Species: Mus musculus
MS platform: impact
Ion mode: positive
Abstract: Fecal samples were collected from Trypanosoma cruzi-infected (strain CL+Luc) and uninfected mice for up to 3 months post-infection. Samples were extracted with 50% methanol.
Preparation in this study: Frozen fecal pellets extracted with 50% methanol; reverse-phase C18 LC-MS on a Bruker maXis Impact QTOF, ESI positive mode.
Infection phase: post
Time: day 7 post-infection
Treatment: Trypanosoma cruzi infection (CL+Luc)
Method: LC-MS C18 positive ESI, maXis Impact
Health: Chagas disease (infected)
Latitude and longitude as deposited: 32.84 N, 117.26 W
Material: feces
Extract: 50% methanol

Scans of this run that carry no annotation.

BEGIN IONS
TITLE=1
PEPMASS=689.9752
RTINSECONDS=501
117.0960 999
175.1372 908
433.2413 502
186.1286 473
389.2546 443
447.2999 404
375.2028 382
103.0441 380
99.0869 359
331.2145 351
END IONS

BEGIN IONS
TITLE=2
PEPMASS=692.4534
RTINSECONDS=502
692.4546 999
117.0959 61
175.1370 40
389.2554 28
99.0862 27
433.2411 25
157.1107 24
447.2921 24
233.1784 24
665.4113 23
END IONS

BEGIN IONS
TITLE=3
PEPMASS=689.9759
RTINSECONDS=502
117.0947 999
175.1366 836
549.3274 445
686.4648 445
433.2427 412
375.1988 397
103.0442 376
665.4141 358
115.0809 322
447.2938 303
END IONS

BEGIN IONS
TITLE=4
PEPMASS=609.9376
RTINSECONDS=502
369.3548 999
370.3561 275
189.1673 200
135.1218 199
117.0967 179
257.2284 151
191.1826 140
179.1843 136
149.1364 131
285.2608 130
END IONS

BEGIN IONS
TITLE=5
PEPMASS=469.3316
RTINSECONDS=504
187.0409 999
469.3349 211
188.0436 69
205.0497 49
END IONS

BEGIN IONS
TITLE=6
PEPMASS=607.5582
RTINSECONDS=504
369.3536 999
370.3568 319
257.2303 204
285.2617 195
606.0474 187
149.1369 173
109.1060 169
243.2143 164
121.1069 153
163.1542 150
END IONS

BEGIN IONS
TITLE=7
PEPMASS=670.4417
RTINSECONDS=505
670.4399 999
447.2608 39
641.4391 36
117.0959 33
389.2524 28
331.2139 24
505.3045 23
641.9329 21
117.0593 21
313.2056 21
END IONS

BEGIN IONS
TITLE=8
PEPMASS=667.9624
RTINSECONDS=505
665.0972 999
664.7630 896
117.0963 571
641.4330 458
175.1374 413
505.3043 375
117.0590 352
665.4329 325
641.9384 307
447.2610 302
END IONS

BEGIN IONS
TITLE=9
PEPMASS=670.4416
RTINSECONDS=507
670.4406 999
117.0953 54
175.1374 44
389.2507 34
117.0606 31
563.3398 27
505.2980 26
186.1305 25
389.2205 25
233.1778 25
END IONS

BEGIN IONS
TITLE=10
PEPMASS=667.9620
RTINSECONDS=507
665.1005 999
664.7627 567
117.0960 397
665.4368 376
641.9384 262
175.1385 259
665.7662 256
641.4381 229
389.2191 211
389.2490 184
END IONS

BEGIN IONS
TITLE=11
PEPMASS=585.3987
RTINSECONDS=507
117.0959 999
447.2943 845
389.2579 837
175.1387 764
519.2598 756
582.3862 670
133.0918 628
331.2128 598
506.3376 546
371.2404 491
END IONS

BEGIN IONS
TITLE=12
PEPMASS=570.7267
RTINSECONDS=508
567.3405 999
117.0960 975
389.2523 629
175.1388 581
447.2932 581
563.3799 539
313.2033 480
568.3698 453
505.3398 449
177.1144 446
END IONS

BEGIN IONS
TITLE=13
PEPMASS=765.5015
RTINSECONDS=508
765.5024 999
117.0961 82
175.1382 69
447.2973 55
157.1097 50
186.1296 46
157.1253 40
753.4632 39
695.4136 37
389.2510 31
END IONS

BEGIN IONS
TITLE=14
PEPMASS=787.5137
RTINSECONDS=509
787.5151 999
117.0976 116
175.1371 80
389.2554 53
447.2991 49
233.1785 46
186.1283 45
157.1267 35
505.3396 32
157.1074 31
END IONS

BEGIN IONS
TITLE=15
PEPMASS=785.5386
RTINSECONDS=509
117.0965 999
175.1369 711
782.0261 447
233.1794 393
389.2541 390
115.0807 371
681.4107 355
739.4422 352
186.1279 329
108.0916 316
END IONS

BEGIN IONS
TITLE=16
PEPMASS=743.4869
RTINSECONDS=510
743.4865 999
117.0961 75
175.1369 59
709.4346 39
389.2528 35
157.1070 32
233.1774 30
593.3487 30
447.2939 29
186.1277 28
END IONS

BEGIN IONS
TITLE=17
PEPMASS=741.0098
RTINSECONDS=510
117.0966 999
175.1379 544
157.1261 441
233.1795 431
709.4365 385
99.0865 297
447.2945 288
737.5051 285
389.2525 283
371.2461 271
END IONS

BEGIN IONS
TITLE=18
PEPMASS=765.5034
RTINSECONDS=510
765.5008 999
117.0962 93
175.1364 90
447.2988 43
389.2534 40
186.1275 38
753.4585 34
233.1790 32
637.3771 32
157.1081 31
END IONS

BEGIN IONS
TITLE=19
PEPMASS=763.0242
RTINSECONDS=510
117.0960 999
175.1383 924
759.5142 826
389.2542 486
233.1788 449
753.4623 447
157.1243 443
87.0495 438
186.1314 359
405.2147 336
END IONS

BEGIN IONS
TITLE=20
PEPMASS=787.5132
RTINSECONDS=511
787.5143 999
117.0960 190
175.1376 158
157.1095 65
99.0854 59
157.1254 57
389.2561 55
447.2937 50
233.1779 47
215.1519 39
END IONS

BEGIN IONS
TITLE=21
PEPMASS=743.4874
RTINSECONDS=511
743.4869 999
175.1375 73
117.0963 68
389.2509 47
419.2263 44
505.3367 44
447.2953 41
99.0863 37
186.1300 34
313.2008 31
END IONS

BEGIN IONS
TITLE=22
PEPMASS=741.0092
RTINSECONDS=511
117.0967 999
175.1366 898
233.1781 452
157.1261 450
447.2908 436
157.1064 411
737.4951 389
505.3339 383
99.0858 373
186.1271 358
END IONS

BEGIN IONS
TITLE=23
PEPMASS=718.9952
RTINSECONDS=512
117.0960 999
175.1367 963
157.1264 860
233.1787 850
665.4030 571
607.3689 553
103.0443 546
375.2003 526
87.0484 512
99.0856 507
END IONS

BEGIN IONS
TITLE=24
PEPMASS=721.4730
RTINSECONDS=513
721.4724 999
117.0958 58
175.1375 50
389.2516 42
433.2387 34
505.3356 30
313.1994 29
186.1273 29
447.2962 28
375.2015 28
END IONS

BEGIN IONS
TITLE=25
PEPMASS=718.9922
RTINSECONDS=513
117.0960 999
175.1375 946
389.2494 573
447.2920 554
233.1766 449
103.0426 441
157.1268 432
505.3367 432
607.3696 429
99.0845 374
END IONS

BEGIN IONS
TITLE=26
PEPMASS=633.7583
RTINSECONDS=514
447.2924 999
389.2534 861
117.0965 644
233.1778 538
505.3376 531
175.1358 501
133.0917 464
331.2112 461
563.3774 393
445.2823 371
END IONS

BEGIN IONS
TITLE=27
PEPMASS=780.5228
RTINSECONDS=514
780.5211 999
117.0952 116
778.8640 101
175.1368 94
667.4225 62
115.0804 56
447.2947 51
233.1777 50
725.4653 41
157.1277 41
END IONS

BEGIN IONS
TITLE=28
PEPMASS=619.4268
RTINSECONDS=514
117.0950 999
389.2539 608
447.2970 537
616.3918 460
133.0891 428
175.1366 391
313.1999 342
233.1786 341
597.3433 322
89.0662 309
END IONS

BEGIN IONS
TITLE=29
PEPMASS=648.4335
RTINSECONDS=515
648.4248 999
612.4190 417
612.9213 195
117.0968 171
645.4628 132
389.2521 126
645.0827 103
613.4154 100
337.2358 99
99.0871 88
END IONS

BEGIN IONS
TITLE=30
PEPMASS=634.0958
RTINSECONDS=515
117.0970 999
175.1366 866
447.2942 760
389.2511 704
505.3335 656
563.3766 570
331.2101 516
133.0898 480
233.1810 461
157.1290 452
END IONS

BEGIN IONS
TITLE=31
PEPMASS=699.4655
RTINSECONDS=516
699.4608 999
117.0957 69
175.1371 39
166.0957 37
447.2592 32
389.2528 31
233.1759 29
697.4279 27
447.2975 26
133.0918 26
END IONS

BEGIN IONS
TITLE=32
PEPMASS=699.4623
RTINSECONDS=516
699.4608 999
117.0960 53
175.1372 46
505.3001 40
389.2524 34
670.4538 33
447.2968 33
233.1770 30
447.2577 29
389.2155 28
END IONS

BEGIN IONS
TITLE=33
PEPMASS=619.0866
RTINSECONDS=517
117.0967 999
175.1366 874
389.2551 823
447.2934 735
505.3362 709
597.3504 616
133.0909 512
448.3018 496
331.2116 453
233.1775 397
END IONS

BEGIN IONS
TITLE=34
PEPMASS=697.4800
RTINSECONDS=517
117.0957 999
175.1377 635
389.2170 388
563.3419 379
117.0602 364
233.1799 360
389.2561 353
115.0810 287
157.1267 286
99.0865 274
END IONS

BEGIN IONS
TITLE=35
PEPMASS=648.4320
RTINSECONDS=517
648.4268 999
645.0820 280
612.4198 237
612.9171 212
645.4120 158
645.7485 129
447.2956 104
644.7430 91
117.0954 90
646.0856 89
END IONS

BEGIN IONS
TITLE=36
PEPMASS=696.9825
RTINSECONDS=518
117.0968 999
175.1363 901
389.2177 593
670.4603 567
693.4708 507
505.3250 473
447.2557 461
389.2505 449
563.3406 444
233.1784 406
END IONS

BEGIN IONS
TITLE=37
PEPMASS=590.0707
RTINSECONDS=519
389.2546 999
505.3349 671
447.2931 666
175.1377 621
117.0956 598
563.3710 427
567.3381 411
393.2076 347
587.5504 341
331.2105 327
END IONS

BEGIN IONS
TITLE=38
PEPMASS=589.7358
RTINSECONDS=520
117.0970 999
389.2534 945
447.2961 758
505.3313 756
175.1382 702
469.2918 564
567.3345 497
393.2152 461
99.0864 450
115.0802 416
END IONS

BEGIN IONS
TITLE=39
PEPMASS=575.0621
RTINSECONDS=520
447.2909 999
389.2497 956
117.0950 777
331.2125 763
175.1390 723
349.1856 592
505.3337 557
573.3682 506
233.1795 496
87.0481 466
END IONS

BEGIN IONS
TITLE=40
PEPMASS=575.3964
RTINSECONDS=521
447.2962 999
389.2491 973
117.0966 750
331.2097 511
349.1880 438
505.3330 380
563.3721 354
175.1328 352
371.2445 338
133.0889 316
END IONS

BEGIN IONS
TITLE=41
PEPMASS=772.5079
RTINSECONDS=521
772.5070 999
117.0959 107
175.1372 66
186.1284 50
389.2541 39
651.3887 39
233.1783 36
447.2954 35
103.0441 34
709.4360 33
END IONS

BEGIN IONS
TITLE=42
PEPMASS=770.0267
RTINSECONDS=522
117.0950 999
175.1370 933
447.2925 662
233.1777 658
186.1289 588
709.4321 514
651.3913 483
389.2588 471
157.1262 463
767.4741 408
END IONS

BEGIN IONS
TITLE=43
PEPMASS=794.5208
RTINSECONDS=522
794.5212 999
175.1375 95
117.0964 87
233.1779 51
389.2532 48
157.1276 47
753.4573 45
115.0817 39
505.3311 36
447.2912 36
END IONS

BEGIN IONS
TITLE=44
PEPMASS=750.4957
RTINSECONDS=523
750.4949 999
747.4874 138
747.8187 111
748.1515 76
117.0963 59
433.2419 48
748.4959 48
175.1354 41
103.0433 40
447.2936 39
END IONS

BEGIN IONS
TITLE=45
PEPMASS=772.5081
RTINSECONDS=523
772.5084 999
117.0975 82
175.1368 57
233.1809 50
447.2949 40
389.2527 40
767.4783 37
593.3576 36
157.1252 35
709.4357 33
END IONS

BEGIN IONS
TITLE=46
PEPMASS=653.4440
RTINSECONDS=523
117.0955 999
447.2975 626
175.1390 534
505.3336 528
89.0662 436
389.2551 422
595.3990 415
641.3694 409
144.0806 393
133.0910 362
END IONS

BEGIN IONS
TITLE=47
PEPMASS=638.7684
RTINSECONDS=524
117.0964 999
175.1359 663
389.2547 494
157.1269 439
447.2886 416
505.3386 381
115.0805 337
635.4189 321
99.0853 298
89.0641 293
END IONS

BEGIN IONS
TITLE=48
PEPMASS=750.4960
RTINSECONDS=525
750.4951 999
747.8262 95
175.1369 85
748.1554 79
747.4878 78
117.0955 68
748.4892 52
447.2954 48
723.4493 40
607.3663 37
END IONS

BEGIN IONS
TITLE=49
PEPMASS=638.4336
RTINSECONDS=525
117.0963 999
175.1378 943
447.2954 873
505.3328 756
389.2548 658
157.1253 602
115.0799 525
177.1157 523
133.0905 500
99.0863 481
END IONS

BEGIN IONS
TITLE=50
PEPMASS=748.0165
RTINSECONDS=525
745.1832 999
744.8501 774
745.5167 572
117.0957 419
745.8503 344
157.1270 316
175.1372 305
186.1288 250
233.1777 249
744.5176 246
END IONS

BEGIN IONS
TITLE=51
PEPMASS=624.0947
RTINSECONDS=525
622.0327 999
117.0954 937
133.0927 647
99.0862 529
621.4156 526
175.1366 505
447.2958 444
177.1162 413
389.2534 390
115.0809 350
END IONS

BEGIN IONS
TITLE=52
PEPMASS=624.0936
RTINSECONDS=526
622.0316 999
117.0952 488
389.2541 417
175.1392 415
447.2939 404
87.0497 287
505.3386 277
133.0926 273
621.4147 236
331.2088 229
END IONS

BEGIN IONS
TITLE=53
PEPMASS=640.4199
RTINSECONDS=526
640.4199 999
447.2972 131
117.0957 117
389.2538 110
505.3364 105
563.3748 74
175.1383 73
513.3199 70
233.1794 69
99.0863 61
END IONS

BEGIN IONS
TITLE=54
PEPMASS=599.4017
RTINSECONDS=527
596.3927 999
596.0605 586
596.7310 511
597.0589 298
117.0964 241
447.2925 197
505.3352 194
389.2537 192
175.1375 155
233.1773 122
END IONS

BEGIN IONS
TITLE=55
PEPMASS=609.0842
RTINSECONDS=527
117.0965 999
175.1374 730
447.2925 666
505.3337 541
389.2548 525
606.3906 458
606.7203 436
133.0915 311
99.0858 291
393.2126 285
END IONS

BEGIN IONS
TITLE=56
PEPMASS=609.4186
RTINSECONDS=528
447.2946 999
117.0961 997
389.2538 893
175.1372 688
563.3774 669
133.0892 495
115.0800 483
505.3382 456
606.0638 393
331.2143 391
END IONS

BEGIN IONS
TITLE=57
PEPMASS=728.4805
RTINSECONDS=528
728.4822 999
117.0959 90
389.2532 54
563.3423 44
505.3025 42
447.2889 38
99.0854 37
175.1371 37
233.1801 36
157.1075 34
END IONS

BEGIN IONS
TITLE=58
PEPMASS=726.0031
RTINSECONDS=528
117.0970 999
175.1377 959
389.2523 458
117.0596 443
679.4213 443
447.2950 424
233.1805 379
389.2193 361
99.0852 354
306.2829 354
END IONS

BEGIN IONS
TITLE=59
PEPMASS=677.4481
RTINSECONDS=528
677.4479 999
674.4459 428
674.1085 337
674.7750 254
641.4374 199
641.9415 167
675.1125 142
117.0957 128
389.2582 106
175.1376 103
END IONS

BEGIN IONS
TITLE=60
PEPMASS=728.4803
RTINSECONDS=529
728.4824 999
117.0957 68
175.1378 48
389.2542 41
389.2185 39
306.2845 36
505.3313 36
447.2964 35
447.2597 35
679.4250 34
END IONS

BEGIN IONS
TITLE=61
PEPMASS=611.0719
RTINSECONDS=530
611.0684 999
117.0961 141
447.2946 121
389.2518 108
505.3328 84
175.1375 78
393.2105 71
133.0900 71
567.3396 71
563.3810 69
END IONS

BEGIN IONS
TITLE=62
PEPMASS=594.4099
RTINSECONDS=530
117.0951 999
563.3772 689
447.2931 643
175.1371 573
581.3501 560
591.3837 548
389.2539 541
505.3406 496
331.2104 416
465.2709 408
END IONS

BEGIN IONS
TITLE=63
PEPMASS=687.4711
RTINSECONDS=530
117.0956 999
133.0902 841
157.1271 644
175.1387 592
233.1773 482
684.4494 444
177.1165 401
630.0947 375
685.4500 375
447.2897 369
END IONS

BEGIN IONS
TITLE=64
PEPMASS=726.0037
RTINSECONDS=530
117.0958 999
175.1373 797
722.5042 736
389.2560 483
447.2633 447
722.9913 403
505.3315 397
115.0806 392
233.1784 392
704.1318 370
END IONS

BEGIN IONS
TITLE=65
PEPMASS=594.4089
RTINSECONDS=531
117.0964 999
389.2490 831
447.2939 811
505.3317 600
313.2031 465
331.2102 465
349.1860 457
175.1362 443
133.0903 392
563.3818 342
END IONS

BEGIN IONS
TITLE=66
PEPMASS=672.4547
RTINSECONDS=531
670.4576 999
669.4456 334
669.9547 184
133.0907 130
175.1375 105
117.0964 102
157.1267 83
99.0857 79
615.0852 72
87.0502 54
END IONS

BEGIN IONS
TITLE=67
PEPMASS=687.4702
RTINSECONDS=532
117.0971 999
629.4235 838
175.1365 756
447.2963 612
115.0802 596
133.0922 583
621.4191 491
685.4644 480
629.7571 451
87.0513 437
END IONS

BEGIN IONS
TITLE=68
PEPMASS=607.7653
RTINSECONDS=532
605.3928 999
605.7281 663
606.0594 369
447.2974 350
87.0499 266
505.3416 249
389.2526 239
117.0962 207
233.1786 191
175.1376 186
END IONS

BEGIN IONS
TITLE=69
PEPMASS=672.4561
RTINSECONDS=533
670.4577 999
669.4467 304
669.9520 231
117.0956 191
175.1364 160
133.0903 115
87.0487 89
177.1170 84
667.4262 78
99.0856 72
END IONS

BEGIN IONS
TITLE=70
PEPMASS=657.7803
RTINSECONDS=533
133.0903 999
117.0954 866
655.4346 649
175.1378 487
447.2917 464
655.0997 461
177.1172 432
233.1779 405
99.0868 371
654.7520 370
END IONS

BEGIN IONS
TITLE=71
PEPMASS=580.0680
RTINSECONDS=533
447.2943 999
299.1418 868
389.2519 797
117.0960 762
505.3338 670
175.1369 613
537.3300 539
454.2855 428
115.0806 376
313.2045 348
END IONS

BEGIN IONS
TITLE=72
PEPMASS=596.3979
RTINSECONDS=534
596.3950 999
117.0959 153
389.2505 150
505.3279 131
447.2960 104
563.3751 76
349.1892 73
331.2102 71
313.1989 71
175.1365 70
END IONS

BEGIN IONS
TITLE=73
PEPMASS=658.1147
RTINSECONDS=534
117.0960 999
175.1367 963
133.0911 844
115.0804 735
389.2518 709
89.0650 619
447.2916 612
99.0857 513
157.1259 481
505.3286 470
END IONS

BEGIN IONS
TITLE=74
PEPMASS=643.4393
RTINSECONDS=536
117.0957 999
89.0661 586
175.1362 565
447.2954 536
133.0908 458
640.4188 452
144.0813 443
99.0855 392
563.3760 390
389.2495 388
END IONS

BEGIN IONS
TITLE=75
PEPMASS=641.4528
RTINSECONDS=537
175.1373 999
447.2929 999
117.0965 991
639.4070 799
505.3288 739
133.0918 730
177.1174 633
389.2501 577
157.1256 538
611.3625 493
END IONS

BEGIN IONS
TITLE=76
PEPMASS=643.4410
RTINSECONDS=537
117.0966 999
447.2964 617
389.2530 535
133.0899 432
175.1363 427
505.3372 419
115.0801 307
437.2381 304
313.2017 295
553.3239 289
END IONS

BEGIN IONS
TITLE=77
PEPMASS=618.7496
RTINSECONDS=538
615.7416 999
615.4069 783
616.0746 677
616.4109 257
117.0948 139
447.2948 130
389.2542 103
133.0893 81
371.2403 78
175.1376 73
END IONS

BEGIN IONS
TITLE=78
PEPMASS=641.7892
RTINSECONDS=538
117.0961 999
447.2922 743
639.4114 718
175.1375 487
505.3402 416
99.0859 370
233.1778 335
563.3789 328
389.2522 325
611.3670 320
END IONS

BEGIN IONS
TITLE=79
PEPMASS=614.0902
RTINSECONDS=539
611.3915 999
611.8946 637
447.2944 434
175.1370 425
133.0912 330
612.3954 295
389.2462 294
117.0953 279
505.3345 264
563.3748 243
END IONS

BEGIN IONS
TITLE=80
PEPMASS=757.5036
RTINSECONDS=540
757.5027 999
117.0970 104
175.1382 78
447.2966 72
389.2518 66
679.4315 46
233.1786 44
447.2595 43
99.0861 40
563.3742 39
END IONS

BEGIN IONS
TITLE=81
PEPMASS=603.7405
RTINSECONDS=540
600.7332 999
601.0668 990
601.4036 643
601.7342 280
117.0956 163
389.2561 162
447.2918 141
133.0900 120
87.0496 117
505.3354 98
END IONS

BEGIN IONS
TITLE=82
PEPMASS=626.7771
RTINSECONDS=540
355.0724 999
299.0653 461
223.0672 439
285.0129 373
117.0969 315
447.2921 281
389.2493 257
175.1371 243
359.0308 227
356.0742 202
END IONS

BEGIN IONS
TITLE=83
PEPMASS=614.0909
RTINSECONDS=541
611.3886 999
117.0963 862
447.2908 826
611.8948 788
175.1379 667
563.3763 657
389.2503 629
505.3349 622
133.0906 540
355.0754 481
END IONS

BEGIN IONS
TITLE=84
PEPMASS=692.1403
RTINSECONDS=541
117.0961 999
175.1377 677
133.0918 637
389.2526 536
115.0799 489
447.2947 467
233.1785 449
87.0493 426
505.3353 408
563.3789 366
END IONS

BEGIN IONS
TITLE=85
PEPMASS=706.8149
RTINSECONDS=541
133.0917 999
117.0958 760
157.1261 670
175.1375 659
177.1152 481
447.2928 425
648.7695 417
233.1799 408
670.4613 403
649.1068 400
END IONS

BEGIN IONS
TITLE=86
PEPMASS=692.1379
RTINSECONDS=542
117.0962 999
175.1369 632
133.0908 565
505.3346 466
99.0853 398
389.2517 380
89.0651 373
688.7866 357
177.1163 345
157.1273 337
END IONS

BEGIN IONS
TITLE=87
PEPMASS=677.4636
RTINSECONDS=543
133.0898 999
117.0967 874
674.1052 682
175.1379 662
99.0872 611
674.4434 591
157.1268 520
115.0804 478
89.0657 432
144.0828 430
END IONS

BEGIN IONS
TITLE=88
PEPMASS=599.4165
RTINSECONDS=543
117.0960 999
175.1360 694
389.2548 640
505.3347 550
595.3672 531
447.2957 495
133.0896 381
115.0810 369
563.3795 350
177.1169 342
END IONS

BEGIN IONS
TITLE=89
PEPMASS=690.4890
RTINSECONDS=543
117.0971 999
688.4504 619
175.1377 579
133.0900 533
688.1014 511
447.2978 470
233.1806 443
505.3357 421
157.1266 327
99.0857 326
END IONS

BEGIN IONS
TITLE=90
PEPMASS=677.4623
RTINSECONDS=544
117.0961 999
133.0902 616
175.1369 555
157.1267 404
99.0861 392
89.0654 366
177.1156 313
115.0800 312
233.1786 312
87.0493 301
END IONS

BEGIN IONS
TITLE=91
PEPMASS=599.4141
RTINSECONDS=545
447.2957 999
175.1362 631
117.0961 621
389.2534 607
505.3339 545
331.2104 423
596.3870 411
595.3651 399
133.0897 380
363.2024 327
END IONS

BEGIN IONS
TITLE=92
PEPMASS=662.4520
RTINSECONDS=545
117.0966 999
659.4350 951
133.0911 943
659.7676 888
175.1378 781
115.0805 656
660.1038 584
157.1273 539
389.2513 490
177.1160 472
END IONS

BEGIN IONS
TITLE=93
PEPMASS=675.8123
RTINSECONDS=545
117.0957 999
175.1372 736
99.0855 677
233.1785 616
133.0901 559
157.1261 453
447.2894 450
115.0803 397
89.0653 395
505.3327 374
END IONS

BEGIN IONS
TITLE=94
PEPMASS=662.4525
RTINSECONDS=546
133.0908 999
117.0952 842
175.1364 721
659.4422 493
157.1268 432
89.0650 400
233.1791 383
115.0809 357
447.2901 351
177.1174 340
END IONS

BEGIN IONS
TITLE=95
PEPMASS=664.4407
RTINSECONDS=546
664.4379 999
117.0962 103
133.0908 94
175.1381 92
447.2899 76
389.2497 75
233.1791 55
177.1156 52
463.2883 52
661.7503 51
END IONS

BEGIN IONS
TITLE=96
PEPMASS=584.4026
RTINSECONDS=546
117.0959 999
505.3369 866
447.2942 862
582.3692 679
389.2502 656
435.2545 566
563.3760 453
313.2010 427
233.1773 400
506.3423 363
END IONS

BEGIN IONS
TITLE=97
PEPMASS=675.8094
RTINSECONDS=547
117.0964 999
175.1370 880
673.7694 669
447.2955 655
674.1066 632
621.4208 513
673.4429 501
505.3327 488
133.0915 465
233.1768 449
END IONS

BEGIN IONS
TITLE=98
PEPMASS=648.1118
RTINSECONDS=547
117.0965 999
175.1381 573
133.0910 510
115.0807 501
447.2922 497
505.3329 476
89.0662 402
644.7620 399
419.2650 365
621.4205 326
END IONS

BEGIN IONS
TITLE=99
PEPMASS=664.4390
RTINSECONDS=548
664.4386 999
117.0969 132
447.2933 92
505.3337 89
389.2513 83
133.0918 81
175.1355 70
563.3762 55
621.4188 55
115.0806 53
END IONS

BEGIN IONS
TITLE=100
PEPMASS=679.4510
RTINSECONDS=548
679.4497 999
117.0955 182
389.2547 171
447.2935 169
505.3344 163
175.1364 151
563.3757 129
99.0860 115
621.4145 89
115.0821 75
END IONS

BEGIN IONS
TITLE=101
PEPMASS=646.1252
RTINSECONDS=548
117.0961 999
175.1368 757
133.0910 740
505.3362 592
447.2919 530
643.1644 469
389.2502 465
115.0794 461
563.3748 459
644.0707 444
END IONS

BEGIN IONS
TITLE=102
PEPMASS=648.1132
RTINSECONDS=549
117.0953 999
447.2969 841
505.3403 747
175.1378 713
389.2495 706
133.0914 610
89.0658 598
177.1170 574
99.0862 519
563.3831 508
END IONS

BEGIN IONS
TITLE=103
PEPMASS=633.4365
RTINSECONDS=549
630.4214 999
117.0961 981
447.2962 801
133.0903 726
631.9086 623
389.2490 574
630.0844 564
505.3312 524
175.1378 521
621.4163 480
END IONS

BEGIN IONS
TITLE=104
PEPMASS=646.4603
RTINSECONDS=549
117.0961 999
175.1381 771
505.3353 764
643.4138 707
447.2974 642
133.0912 613
389.2530 603
563.3742 552
393.2117 546
644.7534 522
END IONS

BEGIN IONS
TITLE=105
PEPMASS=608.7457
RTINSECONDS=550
117.0960 999
605.4004 778
175.1379 764
605.7367 717
447.2979 576
606.0682 528
563.3779 458
233.1773 409
115.0818 399
448.2922 369
END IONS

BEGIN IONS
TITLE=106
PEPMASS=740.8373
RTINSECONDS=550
117.0958 999
175.1360 656
737.4937 558
157.1264 507
177.1190 495
99.0866 450
133.0920 423
144.0832 413
233.1791 409
166.0933 406
END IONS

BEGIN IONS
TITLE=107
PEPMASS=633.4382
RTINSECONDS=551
117.0960 999
133.0905 869
389.2509 770
447.2920 716
175.1371 690
630.4166 534
99.0871 517
505.3308 493
631.9086 468
233.1799 430
END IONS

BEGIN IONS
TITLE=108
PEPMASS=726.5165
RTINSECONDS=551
175.1373 999
117.0969 925
447.2952 849
505.3379 821
99.0864 651
563.3762 603
233.1794 598
389.2569 596
621.4203 570
157.1268 568
END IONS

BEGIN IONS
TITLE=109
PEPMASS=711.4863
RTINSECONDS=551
117.0954 999
133.0905 786
175.1376 633
708.1296 506
157.1278 498
708.4616 475
99.0855 473
177.1178 457
144.0826 454
115.0797 438
END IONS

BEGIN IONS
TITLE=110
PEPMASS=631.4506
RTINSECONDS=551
117.0964 999
447.2913 779
389.2538 687
563.3746 668
175.1371 617
133.0903 597
505.3362 569
621.4163 494
629.4108 448
629.7429 398
END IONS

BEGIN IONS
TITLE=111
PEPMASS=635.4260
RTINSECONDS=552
635.4216 999
447.2921 245
505.3327 180
563.3777 163
117.0956 161
389.2497 146
621.4186 125
175.1376 110
349.1861 108
133.0905 106
END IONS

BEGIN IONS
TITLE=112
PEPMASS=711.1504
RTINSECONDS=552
117.0958 999
133.0901 870
175.1380 842
233.1789 717
708.1284 685
115.0804 617
99.0860 595
177.1167 558
157.1271 533
89.0661 472
END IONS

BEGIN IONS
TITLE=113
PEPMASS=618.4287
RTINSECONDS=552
117.0967 999
615.4056 635
505.3390 613
389.2531 533
447.2937 528
175.1381 501
563.3723 374
157.1254 364
233.1773 343
115.0815 331
END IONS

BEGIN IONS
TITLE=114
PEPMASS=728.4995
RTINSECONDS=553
728.4979 999
175.1377 123
389.2538 99
447.2925 95
117.0959 84
563.3792 82
505.3372 77
621.4177 66
679.4626 64
233.1785 53
END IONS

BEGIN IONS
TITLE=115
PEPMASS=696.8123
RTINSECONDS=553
117.0959 999
133.0905 859
175.1368 773
115.0810 614
693.7850 604
99.0855 512
694.1175 459
157.1271 444
693.4587 440
389.2479 381
END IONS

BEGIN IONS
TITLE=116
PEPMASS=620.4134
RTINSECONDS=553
620.4144 999
447.2964 113
117.0960 110
389.2525 84
505.3396 82
175.1370 79
563.3796 52
133.0908 45
89.0650 44
331.2119 44
END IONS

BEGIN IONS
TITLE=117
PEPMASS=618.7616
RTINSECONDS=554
117.0958 999
447.2945 860
389.2537 752
175.1369 592
505.3381 516
563.3793 500
615.4027 383
133.0910 377
233.1779 353
537.3215 331
END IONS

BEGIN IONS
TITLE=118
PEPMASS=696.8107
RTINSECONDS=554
117.0962 999
175.1365 723
133.0899 704
177.1154 484
693.7902 452
447.2883 436
693.4474 414
551.3404 393
233.1776 375
623.3970 373
END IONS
